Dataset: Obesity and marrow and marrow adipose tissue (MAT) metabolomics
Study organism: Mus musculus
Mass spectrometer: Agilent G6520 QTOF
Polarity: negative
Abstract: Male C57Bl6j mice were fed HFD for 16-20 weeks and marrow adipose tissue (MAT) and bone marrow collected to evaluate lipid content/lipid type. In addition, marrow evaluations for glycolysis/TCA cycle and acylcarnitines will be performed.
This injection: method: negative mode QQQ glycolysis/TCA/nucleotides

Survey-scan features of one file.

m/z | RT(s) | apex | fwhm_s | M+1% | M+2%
289.098 | 99 | 9.8e2 | 13 | - | -
174.061 | 99 | 9.5e2 | 16 | - | -
366.890 | 100 | 1.5e3 | 14 | - | -
544.288 | 100 | 1.4e3 | 6 | - | -
374.147 | 100 | 1.3e3 | 9 | - | -
209.070 | 100 | 1.2e3 | 13 | - | -
434.298 | 100 | 1.2e3 | 9 | - | -
337.903 | 100 | 1.2e3 | 9 | - | -
695.347 | 100 | 1.1e3 | 15 | - | -
155.949 | 100 | 1.0e3 | 21 | - | -
338.900 | 100 | 9.0e2 | 8 | - | -
270.939 | 100 | 8.3e2 | 7 | - | -
464.259 | 100 | 8.3e2 | 6 | - | -
290.073 | 100 | 8.2e2 | 12 | - | -
219.848 | 101 | 1.3e3 | 15 | - | -
211.933 | 101 | 1.3e3 | 23 | - | -
518.273 | 101 | 1.3e3 | 11 | - | -
289.912 | 101 | 1.1e3 | 15 | - | -
662.365 | 101 | 1.1e3 | 10 | - | -
276.934 | 101 | 1.1e3 | 34 | - | -
468.237 | 101 | 1.0e3 | 11 | - | -
290.907 | 101 | 8.7e2 | 7 | - | -
514.273 | 102 | 1.4e3 | 12 | - | -
297.826 | 102 | 1.3e3 | 8 | - | -
440.877 | 102 | 9.8e2 | 11 | - | -
198.956 | 103 | 1.4e3 | 16 | - | -
712.342 | 103 | 1.1e3 | 8 | - | -
259.819 | 103 | 9.5e2 | 12 | - | -
418.235 | 104 | 1.6e3 | 14 | - | -
221.845 | 104 | 1.1e3 | 13 | - | -
754.382 | 104 | 1.1e3 | 14 | - | -
723.363 | 105 | 1.7e3 | 9 | - | -
506.278 | 105 | 1.4e3 | 10 | - | -
169.834 | 105 | 8.3e2 | 11 | - | -
222.952 | 106 | 1.4e3 | 6 | - | -
377.187 | 106 | 1.3e3 | 13 | - | -
654.317 | 106 | 1.3e3 | 7 | - | -
848.406 | 106 | 1.1e3 | 9 | - | -
726.359 | 106 | 1.0e3 | 9 | - | -
666.333 | 106 | 1.0e3 | 14 | - | -
646.305 | 107 | 1.5e3 | 5 | - | -
300.931 | 107 | 1.4e3 | 4 | - | -
682.349 | 107 | 1.3e3 | 20 | - | -
915.446 | 107 | 1.2e3 | 9 | - | -
897.429 | 107 | 9.6e2 | 7 | - | -
875.419 | 108 | 1.5e3 | 21 | - | -
855.411 | 108 | 1.5e3 | 14 | - | -
772.383 | 108 | 1.5e3 | 16 | - | -
901.439 | 108 | 1.4e3 | 10 | - | -
361.183 | 108 | 1.4e3 | 10 | - | -
246.942 | 108 | 1.4e3 | 6 | - | -
885.441 | 108 | 1.4e3 | 16 | - | -
883.434 | 108 | 1.3e3 | 10 | - | -
682.342 | 108 | 1.3e3 | 17 | - | -
564.295 | 108 | 1.2e3 | 17 | - | -
592.310 | 108 | 1.2e3 | 14 | - | -
877.424 | 109 | 1.6e3 | 16 | - | -
903.438 | 109 | 1.6e3 | 17 | - | -
797.393 | 109 | 1.6e3 | 18 | - | -
919.446 | 109 | 1.6e3 | 18 | - | -
857.421 | 109 | 1.6e3 | 12 | - | -
458.232 | 109 | 1.6e3 | 12 | - | -
654.326 | 109 | 1.5e3 | 18 | - | -
638.329 | 109 | 1.4e3 | 20 | - | -
686.327 | 109 | 1.4e3 | 20 | - | -
452.221 | 109 | 1.4e3 | 8 | - | -
804.390 | 109 | 1.4e3 | 27 | - | -
704.348 | 109 | 1.3e3 | 18 | - | -
454.204 | 109 | 1.3e3 | 18 | - | -
428.182 | 109 | 1.3e3 | 14 | - | -
883.444 | 109 | 1.3e3 | 11 | - | -
650.319 | 109 | 1.2e3 | 8 | - | -
390.253 | 110 | 1.7e3 | 16 | - | -
833.403 | 110 | 1.7e3 | 18 | - | -
811.411 | 110 | 1.6e3 | 19 | - | -
468.228 | 110 | 1.6e3 | 24 | - | -
859.416 | 110 | 1.6e3 | 20 | - | -
512.240 | 110 | 1.6e3 | 15 | - | -
664.362 | 110 | 1.6e3 | 8 | - | -
432.236 | 110 | 1.6e3 | 11 | - | -
168.982 | 110 | 1.5e3 | 9 | - | -
572.286 | 110 | 1.5e3 | 8 | - | -
891.440 | 110 | 1.5e3 | 9 | - | -
492.267 | 110 | 1.5e3 | 11 | - | -
865.421 | 110 | 1.5e3 | 17 | - | -
917.450 | 110 | 1.5e3 | 16 | - | -
684.339 | 110 | 1.4e3 | 21 | - | -
871.431 | 110 | 1.4e3 | 15 | - | -
754.393 | 110 | 1.4e3 | 12 | - | -
678.335 | 110 | 1.3e3 | 14 | - | -
881.431 | 110 | 1.3e3 | 16 | - | -
851.409 | 110 | 1.3e3 | 12 | - | -
720.360 | 110 | 1.2e3 | 11 | - | -
905.433 | 110 | 1.2e3 | 11 | - | -
289.130 | 110 | 1.2e3 | 11 | - | -
937.444 | 110 | 1.1e3 | 12 | - | -
849.413 | 111 | 1.6e3 | 15 | - | -
562.281 | 111 | 1.6e3 | 16 | - | -
825.412 | 111 | 1.5e3 | 11 | - | -
795.393 | 111 | 1.5e3 | 13 | - | -
636.330 | 111 | 1.3e3 | 8 | - | -
889.433 | 111 | 1.3e3 | 15 | - | -
887.439 | 111 | 1.2e3 | 11 | - | -
652.315 | 111 | 1.2e3 | 14 | - | -
830.404 | 111 | 1.1e3 | 14 | - | -
897.446 | 111 | 1.0e3 | 7 | - | -
841.409 | 112 | 1.7e3 | 17 | - | -
835.399 | 112 | 1.7e3 | 22 | - | -
157.124 | 112 | 1.6e3 | 16 | - | -
901.451 | 112 | 1.2e3 | 15 | - | -
851.420 | 112 | 1.2e3 | 17 | - | -
792.536 | 112 | 1.2e3 | 6 | - | -
895.432 | 112 | 1.1e3 | 10 | - | -
867.436 | 112 | 1.1e3 | 14 | - | -
714.353 | 113 | 1.7e3 | 23 | - | -
57.036 | 113 | 1.7e3 | 15 | - | -
578.274 | 113 | 1.7e3 | 15 | - | -
839.400 | 113 | 1.6e3 | 21 | - | -
97.067 | 113 | 1.5e3 | 13 | - | -
750.361 | 113 | 1.5e3 | 13 | - | -
251.131 | 113 | 1.4e3 | 7 | - | -
764.368 | 113 | 1.4e3 | 10 | - | -
524.260 | 113 | 1.3e3 | 13 | - | -
303.229 | 113 | 1.1e3 | 8 | - | -
710.353 | 113 | 1.1e3 | 7 | - | -
786.381 | 113 | 9.9e2 | 7 | - | -
199.100 | 114 | 1.7e3 | 10 | - | -
823.397 | 114 | 1.7e3 | 17 | - | -
349.178 | 114 | 1.7e3 | 12 | - | -
281.251 | 114 | 1.6e3 | 16 | - | -
321.152 | 114 | 1.6e3 | 12 | - | -
291.144 | 114 | 1.6e3 | 9 | - | -
123.082 | 114 | 1.5e3 | 11 | - | -
393.276 | 114 | 1.4e3 | 12 | - | -
893.433 | 114 | 1.3e3 | 15 | - | -
899.442 | 114 | 1.2e3 | 13 | - | -
358.181 | 114 | 1.1e3 | 11 | - | -
111.080 | 114 | 1.1e3 | 6 | - | -
808.386 | 114 | 1.1e3 | 23 | - | -
628.297 | 115 | 1.6e3 | 30 | - | -
267.130 | 115 | 1.6e3 | 11 | - | -
127.076 | 115 | 1.5e3 | 13 | - | -
73.031 | 115 | 1.4e3 | 10 | - | -
153.058 | 115 | 1.3e3 | 9 | - | -
115.042 | 115 | 1.2e3 | 8 | - | -
855.425 | 115 | 1.1e3 | 10 | - | -
215.096 | 115 | 1.1e3 | 13 | - | -
604.280 | 116 | 1.6e3 | 25 | - | -
137.096 | 116 | 1.6e3 | 12 | - | -
125.061 | 116 | 1.4e3 | 12 | - | -
572.275 | 116 | 1.4e3 | 8 | - | -
426.182 | 116 | 1.3e3 | 14 | - | -
363.170 | 117 | 1.7e3 | 15 | - | -
151.078 | 117 | 1.6e3 | 9 | - | -
127.042 | 118 | 1.6e3 | 13 | - | -
474.243 | 118 | 1.2e3 | 6 | - | -
227.203 | 119 | 1.3e3 | 10 | - | -
168.987 | 120 | 1.7e3 | 8 | - | -
512.247 | 121 | 1.1e3 | 6 | - | -
797.375 | 121 | 9.2e2 | 5 | - | -
805.990 | 121 | 8.7e2 | 9 | - | -
762.354 | 122 | 1.4e3 | 14 | - | -
817.380 | 122 | 1.4e3 | 11 | - | -
746.354 | 122 | 1.2e3 | 10 | - | -
728.347 | 122 | 9.9e2 | 8 | - | -
580.271 | 122 | 9.8e2 | 11 | - | -
556.255 | 123 | 1.5e3 | 8 | - | -
748.348 | 123 | 1.4e3 | 10 | - | -
94.926 | 123 | 1.3e3 | 5 | - | -
349.156 | 123 | 1.2e3 | 4 | - | -
152.884 | 123 | 1.2e3 | 7 | - | -
482.229 | 123 | 1.2e3 | 4 | - | -
260.922 | 123 | 1.1e3 | 18 | - | -
412.179 | 123 | 1.0e3 | 7 | - | -
538.252 | 123 | 9.9e2 | 11 | - | -
506.239 | 123 | 9.2e2 | 6 | - | -
222.953 | 123 | 9.1e2 | 9 | - | -
276.937 | 124 | 1.7e3 | 8 | - | -
435.191 | 124 | 1.5e3 | 7 | - | -
588.270 | 124 | 1.3e3 | 9 | - | -
225.054 | 124 | 1.1e3 | 7 | - | -
329.926 | 125 | 1.6e3 | 14 | - | -
532.240 | 125 | 1.5e3 | 10 | - | -
530.244 | 125 | 1.5e3 | 10 | - | -
360.148 | 125 | 1.5e3 | 5 | - | -
474.217 | 125 | 1.3e3 | 10 | - | -
118.929 | 125 | 1.0e3 | 6 | - | -
158.914 | 126 | 1.7e3 | 8 | - | -
390.146 | 126 | 1.7e3 | 9 | - | -
269.088 | 126 | 1.7e3 | 7 | - | -
259.924 | 126 | 1.6e3 | 14 | - | -
402.157 | 126 | 1.6e3 | 10 | - | -
957.974 | 126 | 1.1e3 | 6 | - | -
128.037 | 127 | 1.3e3 | 12 | - | -
678.316 | 127 | 1.2e3 | 9 | - | -
198.957 | 127 | 1.2e3 | 84 | - | -
416.165 | 127 | 1.0e3 | 7 | - | -
132.901 | 128 | 1.7e3 | 9 | - | -
775.371 | 128 | 1.4e3 | 8 | - | -
114.935 | 128 | 1.3e3 | 7 | - | -
295.124 | 128 | 1.2e3 | 7 | - | -
384.151 | 128 | 1.1e3 | 5 | - | -
732.355 | 128 | 1.1e3 | 5 | - | -
739.466 | 128 | 1.0e3 | 8 | - | -
744.354 | 128 | 8.6e2 | 11 | - | -
342.139 | 128 | 7.9e2 | 5 | - | -
507.231 | 129 | 1.7e3 | 10 | - | -
789.386 | 129 | 1.6e3 | 6 | - | -
361.140 | 129 | 1.5e3 | 10 | - | -
458.203 | 129 | 1.5e3 | 9 | - | -
112.987 | 129 | 1.4e3 | 18 | - | -
750.351 | 129 | 1.4e3 | 15 | - | -
646.303 | 129 | 1.4e3 | 19 | - | -
694.325 | 129 | 1.3e3 | 6 | - | -
809.388 | 129 | 1.3e3 | 10 | - | -
349.163 | 130 | 1.6e3 | 5 | - | -
538.237 | 130 | 1.5e3 | 7 | - | -
815.387 | 130 | 1.5e3 | 7 | - | -
811.377 | 130 | 1.4e3 | 5 | - | -
769.365 | 130 | 1.4e3 | 11 | - | -
825.386 | 130 | 1.4e3 | 10 | - | -
817.401 | 130 | 1.4e3 | 9 | - | -
664.307 | 130 | 1.4e3 | 12 | - | -
550.241 | 130 | 1.4e3 | 9 | - | -
871.405 | 130 | 1.3e3 | 4 | - | -
654.312 | 130 | 1.3e3 | 13 | - | -
478.211 | 130 | 1.2e3 | 8 | - | -
861.425 | 130 | 1.0e3 | 6 | - | -
670.330 | 130 | 1.0e3 | 7 | - | -
257.822 | 131 | 1.7e3 | 18 | - | -
759.368 | 131 | 1.5e3 | 5 | - | -
191.022 | 131 | 1.5e3 | 12 | - | -
855.404 | 131 | 1.5e3 | 5 | - | -
793.382 | 131 | 1.4e3 | 6 | - | -
742.542 | 131 | 1.4e3 | 5 | - | -
155.072 | 131 | 1.2e3 | 7 | - | -
911.427 | 131 | 1.1e3 | 5 | - | -
153.870 | 131 | 9.9e2 | 14 | - | -
873.418 | 131 | 8.3e2 | 7 | - | -
727.362 | 132 | 1.5e3 | 8 | - | -
694.960 | 132 | 1.5e3 | 5 | - | -
794.955 | 132 | 1.3e3 | 4 | - | -
630.965 | 132 | 1.1e3 | 5 | - | -
792.542 | 132 | 1.1e3 | 5 | - | -
171.833 | 132 | 1.0e3 | 14 | - | -
530.970 | 132 | 9.9e2 | 7 | - | -
680.960 | 132 | 9.4e2 | 5 | - | -
944.946 | 132 | 9.3e2 | 4 | - | -
480.974 | 133 | 1.3e3 | 5 | - | -
167.838 | 133 | 1.3e3 | 11 | - | -
580.967 | 133 | 1.1e3 | 5 | - | -
753.369 | 133 | 1.0e3 | 4 | - | -
698.519 | 133 | 1.0e3 | 5 | - | -
644.963 | 133 | 9.6e2 | 5 | - | -
530.315 | 134 | 1.1e3 | 15 | - | -
219.847 | 134 | 1.1e3 | 21 | - | -
444.242 | 134 | 1.1e3 | 11 | - | -
280.985 | 136 | 1.6e3 | 26 | - | -
493.499 | 136 | 8.2e2 | 6 | - | -
462.269 | 137 | 8.0e2 | 17 | - | -
230.988 | 138 | 1.4e3 | 29 | - | -
351.224 | 138 | 1.4e3 | 5 | - | -
381.232 | 138 | 1.0e3 | 9 | - | -
513.305 | 138 | 9.8e2 | 6 | - | -
337.209 | 139 | 1.6e3 | 7 | - | -
476.283 | 139 | 1.5e3 | 7 | - | -
367.219 | 139 | 1.2e3 | 6 | - | -
425.257 | 139 | 8.6e2 | 7 | - | -
289.916 | 140 | 9.0e2 | 8 | - | -
285.050 | 140 | 8.2e2 | 10 | - | -
111.005 | 141 | 1.2e3 | 12 | - | -
255.827 | 141 | 9.3e2 | 25 | - | -
309.177 | 142 | 1.7e3 | 11 | 33 | -
257.925 | 142 | 1.4e3 | 7 | - | -
353.204 | 142 | 1.4e3 | 7 | - | -
323.193 | 142 | 1.2e3 | 6 | - | -
381.376 | 142 | 1.1e3 | 8 | - | -
317.092 | 142 | 9.8e2 | 14 | - | -
279.165 | 143 | 1.6e3 | 7 | - | -
367.361 | 143 | 1.1e3 | 11 | 32 | -
266.153 | 143 | 9.1e2 | 16 | - | -
156.948 | 143 | 9.0e2 | 42 | - | -
529.302 | 143 | 7.6e2 | 7 | - | -
301.217 | 144 | 1.3e3 | 16 | - | -
335.905 | 144 | 1.0e3 | 20 | - | -
193.058 | 144 | 9.2e2 | 5 | - | -
353.349 | 144 | 8.2e2 | 7 | - | -
331.098 | 144 | 7.8e2 | 8 | - | -
209.067 | 145 | 1.5e3 | 19 | - | -
339.327 | 146 | 1.1e3 | 9 | - | -
338.899 | 146 | 8.3e2 | 5 | - | -
303.230 | 146 | 7.9e2 | 6 | - | -
329.100 | 147 | 1.3e3 | 12 | - | -
339.329 | 148 | 1.3e3 | 9 | - | -
280.989 | 148 | 1.1e3 | 6 | - | -
325.313 | 148 | 1.0e3 | 12 | - | -
276.053 | 149 | 8.7e2 | 9 | - | -
501.268 | 151 | 1.2e3 | 12 | - | -
329.928 | 151 | 7.8e2 | 25 | - | -
895.457 | 152 | 8.2e2 | 22 | - | -
347.094 | 152 | 7.7e2 | 13 | - | -
316.069 | 153 | 9.4e2 | 17 | - | -
250.038 | 153 | 9.2e2 | 7 | - | -
761.392 | 153 | 8.7e2 | 24 | - | -
717.372 | 153 | 7.8e2 | 37 | - | -
409.333 | 153 | 7.8e2 | 7 | - | -
751.377 | 154 | 8.8e2 | 29 | - | -
284.415 | 154 | 8.7e2 | 7 | - | -
379.255 | 155 | 1.2e3 | 8 | - | -
719.371 | 155 | 1.1e3 | 25 | - | -
341.034 | 155 | 1.0e3 | 29 | - | -
749.383 | 155 | 9.7e2 | 26 | - | -
823.405 | 155 | 7.8e2 | 15 | - | -
765.383 | 156 | 1.1e3 | 9 | - | -
675.349 | 156 | 1.1e3 | 9 | 46 | -
275.106 | 156 | 9.1e2 | 12 | - | -
793.403 | 156 | 9.0e2 | 26 | - | -
821.417 | 156 | 8.4e2 | 13 | - | -
671.339 | 156 | 8.2e2 | 21 | - | -
289.112 | 156 | 7.6e2 | 15 | - | -
691.354 | 157 | 1.2e3 | 8 | - | -
779.404 | 157 | 1.1e3 | 22 | - | -
661.348 | 157 | 9.9e2 | 14 | - | -
331.094 | 157 | 9.4e2 | 13 | - | -
837.428 | 157 | 9.1e2 | 20 | - | -
689.352 | 157 | 9.0e2 | 21 | - | -
299.258 | 157 | 9.0e2 | 12 | - | -
531.296 | 157 | 8.5e2 | 15 | - | -
463.261 | 157 | 8.5e2 | 8 | - | -
811.403 | 157 | 7.9e2 | 33 | - | -
504.274 | 157 | 7.8e2 | 13 | - | -
515.278 | 158 | 1.1e3 | 9 | - | -
322.171 | 158 | 9.8e2 | 7 | - | -
631.335 | 158 | 9.4e2 | 10 | - | -
617.317 | 158 | 9.4e2 | 12 | - | -
791.392 | 158 | 9.2e2 | 16 | - | -
486.255 | 158 | 9.2e2 | 20 | - | -
853.434 | 158 | 8.1e2 | 24 | - | -
809.412 | 158 | 8.0e2 | 29 | - | -
332.922 | 159 | 1.4e3 | 11 | - | -
705.361 | 159 | 1.2e3 | 32 | - | -
835.431 | 159 | 8.2e2 | 18 | - | -
291.101 | 159 | 8.2e2 | 14 | - | -
679.344 | 159 | 8.2e2 | 9 | - | -
777.393 | 159 | 7.9e2 | 9 | - | -
707.360 | 160 | 1.4e3 | 24 | - | -
763.390 | 160 | 1.1e3 | 26 | - | -
795.404 | 160 | 1.1e3 | 11 | - | -
331.100 | 160 | 1.0e3 | 11 | - | -
543.286 | 160 | 9.5e2 | 24 | - | -
673.341 | 160 | 8.8e2 | 14 | - | -
276.055 | 160 | 8.8e2 | 9 | - | -
733.379 | 160 | 8.6e2 | 24 | - | -
303.234 | 161 | 1.6e3 | 21 | - | -
721.364 | 161 | 1.4e3 | 26 | - | -
209.069 | 161 | 1.4e3 | 45 | - | -
351.225 | 161 | 1.4e3 | 13 | - | -
180.992 | 161 | 1.1e3 | 53 | - | -
297.031 | 161 | 9.5e2 | 52 | - | -
592.309 | 161 | 9.4e2 | 32 | - | -
279.235 | 161 | 9.1e2 | 14 | - | -
703.361 | 161 | 8.2e2 | 20 | 55 | -
267.236 | 161 | 8.1e2 | 10 | - | -
193.057 | 162 | 1.6e3 | 16 | - | -
329.098 | 162 | 1.3e3 | 23 | - | -
753.376 | 162 | 1.1e3 | 13 | - | -
316.065 | 162 | 1.1e3 | 10 | - | -
693.346 | 162 | 1.1e3 | 11 | - | -
735.374 | 162 | 1.1e3 | 30 | - | -
527.274 | 162 | 1.0e3 | 14 | - | -
751.388 | 162 | 9.9e2 | 13 | - | -
807.407 | 162 | 8.7e2 | 15 | - | -
729.364 | 162 | 8.4e2 | 64 | - | -
739.376 | 163 | 1.6e3 | 24 | - | -
691.361 | 163 | 1.5e3 | 13 | - | -
777.401 | 163 | 9.0e2 | 25 | - | -
755.370 | 163 | 8.5e2 | 16 | - | -
549.257 | 163 | 8.0e2 | 9 | - | -
326.025 | 163 | 7.7e2 | 25 | - | -
211.933 | 164 | 1.2e3 | 60 | - | -
781.397 | 164 | 1.2e3 | 26 | - | -
473.256 | 164 | 1.1e3 | 7 | - | -
673.348 | 164 | 1.0e3 | 24 | - | -
767.383 | 164 | 9.8e2 | 20 | - | -
557.289 | 164 | 9.3e2 | 19 | - | -
813.411 | 164 | 8.9e2 | 27 | - | -
823.420 | 164 | 8.0e2 | 12 | - | -
663.339 | 165 | 1.6e3 | 21 | 49 | -
723.368 | 165 | 1.4e3 | 34 | 51 | -
518.280 | 165 | 8.9e2 | 6 | - | -
650.339 | 165 | 8.4e2 | 13 | - | -
769.387 | 165 | 8.1e2 | 16 | - | -
291.105 | 165 | 7.7e2 | 6 | - | -
711.358 | 165 | 7.6e2 | 14 | - | -
388.143 | 165 | 7.6e2 | 6 | - | -
327.021 | 166 | 1.5e3 | 21 | - | -
651.318 | 166 | 1.3e3 | 14 | - | -
647.337 | 166 | 1.3e3 | 24 | - | -
253.019 | 166 | 1.2e3 | 20 | - | -
472.248 | 166 | 9.6e2 | 22 | - | -
